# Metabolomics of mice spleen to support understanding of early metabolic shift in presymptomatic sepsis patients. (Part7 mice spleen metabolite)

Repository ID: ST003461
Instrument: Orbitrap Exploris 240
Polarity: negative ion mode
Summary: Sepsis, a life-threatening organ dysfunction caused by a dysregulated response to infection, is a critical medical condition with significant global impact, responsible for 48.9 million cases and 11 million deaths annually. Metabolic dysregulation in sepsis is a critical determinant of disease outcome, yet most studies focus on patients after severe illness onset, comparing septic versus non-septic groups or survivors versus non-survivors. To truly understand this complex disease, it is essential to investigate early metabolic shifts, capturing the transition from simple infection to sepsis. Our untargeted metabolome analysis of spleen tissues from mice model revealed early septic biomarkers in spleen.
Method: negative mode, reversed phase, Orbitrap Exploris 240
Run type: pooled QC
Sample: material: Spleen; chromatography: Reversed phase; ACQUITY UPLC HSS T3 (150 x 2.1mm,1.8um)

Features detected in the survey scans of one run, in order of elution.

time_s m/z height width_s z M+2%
62 178.865 7.8e4 3 - -
63 170.833 3.0e5 3 - -
63 168.836 1.8e5 3 - -
63 172.830 1.7e5 3 - -
63 207.837 8.8e4 2 - -
63 174.829 8.4e4 3 - -
63 205.840 7.4e4 2 - -
63 138.869 5.9e4 3 - -
64 625.187 3.5e5 3 - -
64 226.966 9.6e4 3 - -
64 178.880 3.7e5 2 - -
64 282.157 8.0e4 4 - -
65 121.913 1.1e5 2 - -
65 258.916 7.7e4 3 - -
65 84.991 5.7e4 3 - -
65 323.146 5.7e4 3 - -
66 232.902 4.9e5 3 - -
66 130.958 4.1e5 3 - -
66 157.872 3.6e5 2 - -
66 342.984 3.2e5 3 - -
66 176.936 3.0e5 4 - -
66 248.918 2.4e5 2 - -
66 327.010 1.8e5 3 - -
66 194.947 1.7e5 3 - -
66 384.851 1.2e5 2 - -
66 196.894 1.1e5 3 - -
66 159.870 1.0e5 3 - -
66 394.955 8.5e4 3 - -
66 98.974 8.4e4 3 - -
66 426.839 8.2e4 2 - -
66 258.038 3.7e5 3 - -
66 275.945 2.7e5 3 - -
66 273.038 1.3e5 3 - -
67 289.033 2.3e5 3 - -
67 239.017 1.7e5 3 - -
67 136.910 1.2e5 2 - -
67 168.991 7.1e4 3 - -
68 161.850 4.4e5 2 - -
68 179.056 4.1e5 3 - -
68 229.012 3.3e5 4 - -
